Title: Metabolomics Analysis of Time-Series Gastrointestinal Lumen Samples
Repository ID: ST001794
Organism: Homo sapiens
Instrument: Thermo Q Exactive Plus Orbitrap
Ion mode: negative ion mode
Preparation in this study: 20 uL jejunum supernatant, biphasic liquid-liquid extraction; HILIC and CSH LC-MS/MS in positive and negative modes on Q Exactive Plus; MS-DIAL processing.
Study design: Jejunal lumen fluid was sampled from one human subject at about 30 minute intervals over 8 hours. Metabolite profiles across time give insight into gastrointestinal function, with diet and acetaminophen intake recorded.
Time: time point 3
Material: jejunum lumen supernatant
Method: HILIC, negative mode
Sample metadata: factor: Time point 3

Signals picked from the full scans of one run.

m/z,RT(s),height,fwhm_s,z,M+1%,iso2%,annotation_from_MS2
100.9319,125,2.7e6,3,-,-,-,
115.9190,127,1.2e6,1,-,-,-,
100.9319,128,2.7e6,4,-,-,-,
110.9741,128,9.0e5,2,-,-,-,
144.9217,129,7.9e5,4,-,-,-,
61.9867,130,7.0e5,4,-,-,-,
61.9867,130,1.2e6,2,-,-,-,
61.9867,131,5.4e6,1,-,-,-,
61.9867,132,1.1e7,1,-,-,-,
251.0113,132,1.2e6,7,2,24,-,
146.9642,133,8.5e5,4,-,-,-,
145.0489,133,7.7e5,3,1,8,-,
61.9867,133,2.8e7,2,-,-,-,
91.0020,134,9.9e5,65,-,-,-,
134.8929,134,7.8e5,2,-,-,-,
495.3056,136,6.4e6,5,1,29,5,
432.3099,136,4.8e6,5,1,30,-,
115.9190,136,8.7e5,3,-,-,-,
100.9319,137,2.6e6,4,-,-,-,
243.8980,137,1.8e6,8,-,-,-,
134.8929,137,7.5e5,5,-,-,-,
144.9217,137,6.5e5,3,-,-,-,
61.9867,137,3.1e7,4,1,0,1,
245.8935,137,6.8e5,8,-,-,-,
146.9642,138,9.9e5,3,-,-,-,
61.9867,138,2.3e7,1,-,-,-,
225.0615,139,3.9e6,4,1,9,1,C8H9N4O4-
146.9642,139,9.8e5,1,-,-,-,
100.9319,139,2.5e6,1,-,-,-,
100.9319,140,2.5e6,1,-,-,-,
115.9190,140,1.2e6,2,-,-,-,
146.9643,140,8.1e5,2,-,-,-,
100.9319,141,2.5e6,1,-,-,-,
115.9190,141,1.3e6,3,-,-,-,
61.9868,141,4.3e6,2,-,-,-,
100.9319,143,2.6e6,3,-,-,-,
89.0228,143,6.5e5,7,1,3,-,
115.9190,144,1.2e6,1,-,-,-,
100.9319,145,2.6e6,2,-,-,-,
115.9190,146,1.5e6,1,-,-,-,
144.9218,146,7.9e5,9,-,-,-,
115.9190,147,1.2e6,2,-,-,-,
61.9868,147,7.7e5,6,-,-,-,
100.9319,148,2.6e6,2,-,-,-,
115.9190,148,1.5e6,8,-,-,-,
144.9218,149,7.8e5,7,-,-,-,
100.9319,150,2.6e6,5,-,-,-,
432.3100,152,6.7e6,6,1,29,5,C26H42NO4-
100.9319,155,2.7e6,3,-,-,-,
144.9218,155,8.1e5,2,-,-,-,
100.9319,156,2.7e6,2,-,-,-,
115.9190,157,1.3e6,2,-,-,-,
91.0020,159,8.8e5,2,-,-,-,
100.9319,159,2.6e6,3,-,-,-,
144.9218,160,7.7e5,3,-,-,-,
115.9190,161,1.5e6,2,-,-,-,
144.9218,161,8.0e5,2,-,-,-,
144.9218,162,7.7e5,2,-,-,-,
115.9190,164,1.5e6,2,-,-,-,
144.9218,165,8.0e5,1,-,-,-,
115.9190,165,1.4e6,1,-,-,-,
91.0020,165,8.7e5,6,-,-,-,
115.9191,166,1.3e6,1,-,-,-,
144.9218,166,7.6e5,2,-,-,-,
100.9320,166,2.6e6,3,-,-,-,
91.0020,167,8.5e5,2,-,-,-,
115.9190,167,1.5e6,2,-,-,-,
100.9320,168,2.6e6,2,-,-,-,
115.9190,169,1.3e6,2,-,-,-,
100.9320,169,2.7e6,2,-,-,-,
144.9218,170,8.1e5,3,-,-,-,
115.9190,170,1.5e6,2,-,-,-,
91.0020,171,8.6e5,4,-,-,-,
100.9320,172,2.7e6,1,-,-,-,
115.9190,172,1.4e6,1,-,-,-,
144.9218,173,8.8e5,2,-,-,-,
115.9190,174,1.8e6,2,-,-,-,
144.9218,174,9.3e5,2,-,-,-,
100.9320,174,3.5e6,2,-,-,-,
116.9268,174,8.3e5,2,-,-,-,
61.9868,175,1.4e6,2,-,-,-,
191.0717,175,2.6e6,3,1,7,1,
131.0333,175,2.1e6,4,1,5,1,
190.0754,175,6.5e5,3,1,5,27,
91.0020,176,9.2e5,6,-,-,-,
231.9304,176,1.6e6,55,-,-,-,
89.0228,176,8.0e5,3,-,-,-,
100.9319,177,3.9e6,3,-,-,-,
515.3028,177,1.6e6,6,1,31,4,
116.9268,177,1.4e6,3,-,-,-,
258.0192,177,1.1e6,4,2,25,-,
115.9190,177,1.6e6,3,-,-,-,
61.9868,177,1.6e6,6,-,-,-,
103.0384,177,8.2e5,6,1,6,-,
100.9319,179,3.6e6,2,-,-,-,
115.9190,179,1.5e6,2,-,-,-,
115.9190,181,1.7e6,1,-,-,-,
169.8325,181,6.6e5,91,-,-,-,
100.9319,181,3.3e6,1,-,-,-,
91.0020,183,8.8e5,4,-,-,-,
115.9190,184,1.6e6,1,-,-,-,
115.9190,184,1.7e6,1,-,-,-,
144.9218,186,8.5e5,2,-,-,-,
100.9320,186,3.0e6,2,-,-,-,
91.0020,186,9.0e5,3,-,-,-,
115.9190,187,1.5e6,2,-,-,-,
178.0494,187,3.8e6,6,1,10,-,
144.9218,187,8.5e5,1,-,-,-,
91.0020,187,8.0e5,1,-,-,-,
100.9320,188,2.9e6,5,1,0,-,
144.9218,188,8.2e5,5,-,-,-,
91.0020,190,9.0e5,5,-,-,-,
100.9319,193,2.7e6,2,-,-,-,
144.9218,194,8.1e5,2,-,-,-,
100.9319,196,2.7e6,2,-,-,-,
115.9190,196,1.5e6,4,-,-,-,
100.9320,197,2.8e6,4,-,-,-,
144.9218,198,8.5e5,6,-,-,-,
115.9190,200,1.5e6,2,-,-,-,
91.0020,202,8.7e5,5,-,-,-,
196.0462,203,1.3e6,6,1,6,-,
144.9218,203,8.1e5,3,-,-,-,
115.9190,203,1.5e6,3,-,-,-,
115.9190,204,1.3e6,1,-,-,-,
100.9320,204,2.6e6,1,-,-,-,
115.9190,206,1.6e6,1,-,-,-,
100.9319,207,2.6e6,1,-,-,-,
115.9190,207,1.6e6,1,1,1,-,
91.0020,208,8.8e5,9,-,-,-,
115.9190,209,1.5e6,2,-,-,-,
100.9320,210,2.8e6,5,-,-,-,
115.9190,210,1.5e6,3,-,-,-,
144.9218,211,8.4e5,9,-,-,-,
115.9190,212,1.6e6,1,-,-,-,
91.0020,214,9.0e5,5,-,-,-,
144.9218,214,8.2e5,6,-,-,-,
218.1020,215,1.1e6,6,1,11,-,pantothenic acid; C9H17NO5 [M-H]-
115.9190,215,1.5e6,8,-,-,-,
100.9320,215,2.7e6,8,-,-,-,
144.9218,221,7.2e5,2,-,-,-,
144.9218,222,7.4e5,1,-,-,-,
100.9319,222,2.4e6,1,-,-,-,
100.9319,224,2.6e6,2,-,-,-,
144.9218,224,7.6e5,4,-,-,-,
115.9190,225,1.4e6,5,-,-,-,
100.9319,226,2.5e6,1,1,0,-,
91.0020,227,9.0e5,11,-,-,-,
144.9218,227,7.3e5,2,-,-,-,
115.9190,228,1.4e6,2,-,-,-,
144.9218,228,7.0e5,2,-,-,-,
446.2894,230,8.1e6,16,1,28,5,C26H40NO5-
100.9319,230,2.5e6,3,1,0,-,
115.9190,232,1.4e6,3,-,-,-,
100.9319,233,2.7e6,2,-,-,-,
91.0020,233,8.9e5,8,-,-,-,
100.9319,237,2.9e6,5,-,-,-,
168.0287,238,1.9e6,7,1,8,1,
115.9190,238,1.6e6,5,-,-,-,
100.9320,239,3.0e6,1,1,0,-,
115.9191,241,1.7e6,10,-,-,-,
100.9320,245,3.2e6,6,-,-,-,
91.0020,246,9.3e5,13,-,-,-,
117.0176,246,1.2e7,3,1,5,1,
144.9218,246,9.1e5,10,-,-,-,
73.0279,247,7.0e5,6,1,4,-,
100.9320,247,3.3e6,2,-,-,-,
144.9218,250,8.7e5,2,-,-,-,
100.9320,251,2.9e6,1,-,-,-,
115.9191,253,1.4e6,3,-,-,-,
91.0020,254,9.0e5,3,-,-,-,
100.9320,254,2.7e6,3,-,-,-,
91.0020,256,8.8e5,2,-,-,-,
100.9320,257,2.4e6,1,-,-,-,
144.9218,258,6.9e5,12,-,-,-,
100.9320,259,2.3e6,2,-,-,-,
115.9190,260,1.3e6,10,-,-,-,
91.0020,261,9.1e5,2,-,-,-,
89.0228,262,9.0e5,4,-,-,-,
91.0020,263,9.0e5,1,-,-,-,
482.2927,264,5.1e6,6,1,29,3,
89.0228,264,9.7e5,2,-,-,-,
89.0228,269,1.5e6,4,-,-,-,
100.9320,269,1.7e6,2,-,-,-,
115.9190,269,7.0e5,2,-,-,-,
195.0509,270,3.6e6,4,1,7,1,
91.0020,270,9.6e5,9,-,-,-,
448.3051,270,5.8e6,8,1,28,5,C26H42NO5-
78.9172,271,8.6e5,1,-,-,-,
80.9152,271,2.0e6,1,-,-,-,
80.9151,272,3.9e6,3,-,-,-,
78.9172,272,5.8e6,2,-,-,-,
100.9320,273,1.5e6,3,-,-,-,
528.2311,273,1.1e6,4,1,28,104,
78.9173,274,1.1e7,4,-,-,-,
224.7615,274,7.5e5,7,-,-,-,
80.9152,274,1.2e7,2,-,-,-,
160.8414,274,8.1e5,4,-,-,-,
222.7635,275,1.0e6,7,-,-,-,
80.9152,275,1.1e7,3,-,-,-,
91.0020,275,9.2e5,4,-,-,-,
303.6799,275,8.5e5,6,-,-,-,
100.9320,275,1.5e6,3,-,-,-,
301.6819,275,7.1e5,6,-,-,-,
89.0228,277,2.5e6,6,-,-,-,
482.2927,277,4.0e6,3,1,30,3,
91.0020,279,8.9e5,4,-,-,-,
89.0228,280,3.4e6,3,-,-,-,
89.0228,281,3.5e6,1,-,-,-,
91.0020,282,9.2e5,3,-,-,-,
115.9191,282,6.8e5,3,-,-,-,
89.0228,283,3.8e6,2,-,-,-,
100.9320,284,1.2e6,2,-,-,-,
89.0228,285,3.9e6,2,1,3,-,
91.0020,286,1.1e6,2,-,-,-,
91.0020,287,1.0e6,2,-,-,-,
112.0760,287,1.1e6,2,-,-,-,
511.3002,288,6.4e5,13,1,30,-,
448.3048,291,1.7e8,12,1,29,5,C26H42NO5-
897.6188,291,2.8e6,5,1,49,13,
112.0760,291,1.8e6,5,-,-,-,
540.3345,291,6.9e5,2,1,36,-,
91.0020,292,9.8e5,4,-,-,-,
91.0020,293,1.0e6,2,-,-,-,
89.0228,293,1.7e6,2,-,-,-,
100.9319,294,8.0e5,4,-,-,-,
91.0020,295,1.1e6,5,-,-,-,
446.2898,295,6.4e5,5,1,34,-,
112.0760,296,1.8e6,3,-,-,-,
448.3339,297,1.2e6,11,1,24,-,
451.3141,297,1.1e6,12,-,-,-,
89.0227,298,1.9e6,1,-,-,-,
112.0781,298,1.2e6,2,-,-,-,
100.9320,298,7.4e5,2,-,-,-,
91.0020,299,1.1e6,5,-,-,-,
100.9320,300,7.1e5,1,-,-,-,
89.0228,301,3.1e6,2,-,-,-,
89.0228,302,3.5e6,2,-,-,-,
100.9320,303,7.2e5,4,-,-,-,
91.0020,304,9.6e5,5,-,-,-,
89.0228,305,3.5e6,5,-,-,-,
243.0611,306,2.0e6,3,1,9,1,
279.0378,306,7.7e5,4,1,10,32,
289.0666,306,7.5e5,3,1,12,-,
100.9320,306,7.1e5,2,-,-,-,
132.8662,306,6.9e5,7,-,-,-,
112.0500,307,1.8e6,2,1,4,-,
115.0688,307,1.2e6,1,1,4,-,
510.2511,307,2.9e6,3,1,29,3,C26H40NO7S-
254.6218,307,2.8e6,3,2,28,-,
115.0688,308,1.5e6,2,1,3,-,
89.0228,309,3.4e6,2,-,-,-,
506.3467,309,2.3e6,3,1,31,6,
91.0020,309,9.3e5,2,-,-,-,
100.9320,309,6.4e5,3,-,-,-,
91.0020,310,9.6e5,2,-,-,-,
89.0228,311,3.5e6,2,-,-,-,
91.0020,312,9.2e5,1,-,-,-,
89.0228,312,3.2e6,1,-,-,-,
496.2720,313,4.6e6,5,1,30,3,
91.0020,313,9.4e5,2,-,-,-,
89.0228,314,3.4e6,2,-,-,-,
390.2384,314,1.2e6,2,1,22,3,
89.0228,315,3.3e6,6,-,-,-,
91.0020,316,9.3e5,2,-,-,-,
91.0020,318,9.3e5,2,-,-,-,
255.6296,319,2.8e6,3,2,28,-,
512.2665,319,1.5e7,3,1,29,4,C26H43NO7S [M-H]-
510.2511,319,1.2e6,3,1,36,-,
498.2877,320,6.2e6,4,1,30,4,
91.0020,321,9.6e5,3,-,-,-,
89.0228,322,3.2e6,6,-,-,-,
194.1019,322,8.0e5,4,1,7,-,
91.0020,323,9.1e5,2,-,-,-,
512.3029,323,2.2e6,4,1,28,4,
91.0020,324,8.7e5,1,-,-,-,
504.3315,325,6.7e5,3,1,33,5,
91.0020,325,9.5e5,2,-,-,-,
132.8662,326,8.0e5,17,-,-,-,
566.3447,328,9.6e5,2,1,30,-,C26H52NO7P [M+HCOO]-
91.0020,328,9.1e5,2,-,-,-,
91.0020,330,1.0e6,3,-,-,-,
564.3286,330,1.0e6,2,1,30,-,C26H50NO7P [M+HCOO]-
540.3289,331,2.3e6,3,1,30,6,
498.2874,332,2.5e8,3,1,30,4,
501.2861,332,2.7e6,3,1,15,2,
124.5716,332,2.7e6,3,-,-,-,
124.5746,332,1.4e6,3,-,-,-,
498.0855,332,1.1e6,4,1,30,-,
124.8224,332,8.4e5,3,-,-,-,
91.0020,332,1.0e6,2,-,-,-,
588.3288,333,3.1e6,2,1,31,-,C27H52NNaO9P-
496.2725,333,7.7e5,3,1,31,-,
568.3603,334,1.8e6,2,1,29,-,
566.3443,334,8.7e6,2,1,29,-,LPC 18:1; C26H52NO7P [M+HCOO]-
89.0228,334,1.8e6,3,-,-,-,
586.3131,335,6.5e5,2,1,29,-,C27H50NNaO9P-
293.6288,335,1.3e6,2,2,34,-,
554.3443,335,9.0e5,2,1,29,5,
564.3285,336,1.1e7,2,1,31,-,LPC 18:2; C26H50NO7P [M+HCOO]-
540.3287,337,2.8e7,3,1,28,5,
60.0368,337,9.7e5,2,-,-,-,
538.3133,339,2.4e6,2,1,28,-,
91.0020,339,9.6e5,5,-,-,-,
556.3291,339,2.0e7,2,1,33,6,
507.2217,339,8.8e5,2,1,31,5,C26H35O10-
514.2825,339,7.2e5,3,1,32,5,
279.6130,340,1.2e7,2,2,31,-,
280.6111,340,8.2e5,2,2,34,-,
197.0666,341,2.5e6,3,1,8,1,5-Acetylamino-6-amino-3-methyluracil; C7H10N4O3 [M-H]-
89.0228,342,2.2e6,12,-,-,-,
512.2975,342,1.1e6,2,1,27,4,LPC 14:0; C22H46NO7P [M+HCOO]-
277.1546,342,2.6e6,3,1,16,1,C15H21N2O3-
554.3137,344,3.1e6,2,1,33,3,
462.2846,344,2.0e6,4,1,28,-,C26H40NO6-
91.0021,345,9.1e5,6,-,-,-,
132.8662,345,6.8e5,10,-,-,-,
286.6210,345,6.5e5,2,2,28,-,
478.3157,346,6.6e5,3,1,30,6,C27H44NO6-
277.1547,347,3.5e6,3,1,17,1,C15H21N2O3-
280.6208,348,1.2e7,2,2,31,-,
562.2495,348,3.1e6,2,1,30,9,
279.6132,348,2.1e6,2,2,28,-,
281.6190,348,8.9e5,2,2,31,-,
160.8404,348,7.9e5,7,1,4,100,
480.3080,349,9.1e5,2,1,26,4,
132.8662,349,6.6e5,4,-,-,-,
413.2755,350,8.0e5,2,1,23,3,
328.1609,351,8.8e5,2,2,37,-,
89.0228,351,2.2e6,1,-,-,-,
91.0021,352,9.3e5,4,-,-,-,
464.2765,352,1.3e6,2,1,25,4,
452.2767,352,2.0e6,2,1,23,4,LPE 16:0; C21H44NO7P [M-H]-
89.0228,354,2.1e6,3,1,4,-,
342.2385,355,3.5e6,2,1,19,2,C17H32N3O4-
378.2151,355,1.3e6,3,1,17,31,C17H33ClN3O4-
89.0228,356,2.1e6,2,-,-,-,
199.0365,356,1.4e6,3,1,7,33,
209.0654,356,1.4e6,3,1,7,1,
91.0021,356,9.4e5,6,-,-,-,
132.8662,356,7.5e5,17,-,-,-,
355.1661,357,1.0e6,2,2,41,-,
89.0228,358,1.9e6,10,-,-,-,
464.2999,358,2.8e6,3,1,29,5,
185.0302,361,2.4e6,10,1,6,-,C5H5N4O4-
512.2669,361,1.3e6,3,1,30,3,
228.0362,361,1.6e6,10,-,-,-,C6H6N5O5-
498.3281,361,6.8e5,3,1,30,5,C24H44N5O6-
263.1027,362,1.2e6,3,1,14,1,
91.0021,362,9.4e5,6,-,-,-,
526.2463,363,7.7e5,2,1,30,-,C26H40NO8S-
473.1435,365,9.4e5,4,1,25,5,C24H25O10-
181.0353,366,1.1e6,3,1,7,-,
464.3000,366,1.2e6,3,1,28,5,
91.0021,367,8.9e5,2,-,-,-,
89.0228,368,1.6e6,1,-,-,-,
528.2982,369,1.8e6,2,1,29,4,
89.0228,369,1.4e6,5,-,-,-,
316.1653,370,5.2e6,3,1,17,2,
514.2824,370,3.4e6,2,1,29,4,
231.9305,370,1.4e6,37,-,-,-,
91.0020,370,9.5e5,3,-,-,-,
243.1702,372,1.1e7,4,1,13,1,C12H23N2O3-
91.0021,372,9.5e5,2,-,-,-,
263.1391,373,1.2e6,2,1,13,2,
464.2995,376,3.6e8,3,1,29,5,
116.0747,376,4.0e6,3,-,-,-,
116.0770,376,2.2e6,3,-,-,-,
116.3255,376,1.2e6,3,-,-,-,
514.2821,377,2.2e8,2,1,30,4,
517.2828,377,2.5e6,2,1,26,-,
128.5704,377,2.4e6,2,-,-,-,
128.5734,377,1.2e6,2,-,-,-,
514.4987,377,9.7e5,2,1,29,-,
514.0711,377,8.1e5,3,1,31,-,
128.8212,377,7.5e5,2,-,-,-,
91.0020,378,1.0e6,2,-,-,-,
91.0020,379,9.8e5,2,-,-,-,
277.1546,380,1.6e6,2,1,15,2,C15H21N2O3-
263.6272,382,1.4e6,2,2,28,-,
528.2616,382,9.5e6,2,1,29,4,
91.0021,384,9.3e5,10,-,-,-,
287.6106,385,1.2e6,3,2,29,-,
89.0228,386,1.1e6,26,-,-,-,
261.1268,386,1.8e6,3,1,12,5,C11H21N2O3S-
288.6184,388,3.4e6,2,2,31,-,
578.2446,388,1.3e6,2,1,30,9,
162.8375,388,1.2e6,3,-,-,-,
162.8375,390,7.5e5,5,-,-,-,
295.1110,391,6.6e5,2,1,16,2,C14H19N2O3S-
348.1916,391,7.4e5,3,1,18,2,C18H26N3O4-
500.3075,392,6.4e5,2,1,25,5,
231.9305,393,1.7e6,30,-,-,-,
524.2977,393,7.9e5,2,1,26,5,LPS 18:0; C24H48NO9P [M-H]-
181.0353,394,8.3e5,3,1,7,-,C6H5N4O3-
228.0362,399,5.1e6,4,1,6,1,C6H6N5O5-
185.0302,399,1.0e6,4,1,6,-,C5H5N4O4-
91.0021,402,9.3e5,8,-,-,-,
334.1761,402,8.6e5,3,1,16,2,C17H24N3O4-
411.2599,402,8.7e5,4,1,20,3,C20H35N4O5-
182.0305,405,9.6e5,5,1,6,-,C5H4N5O3-
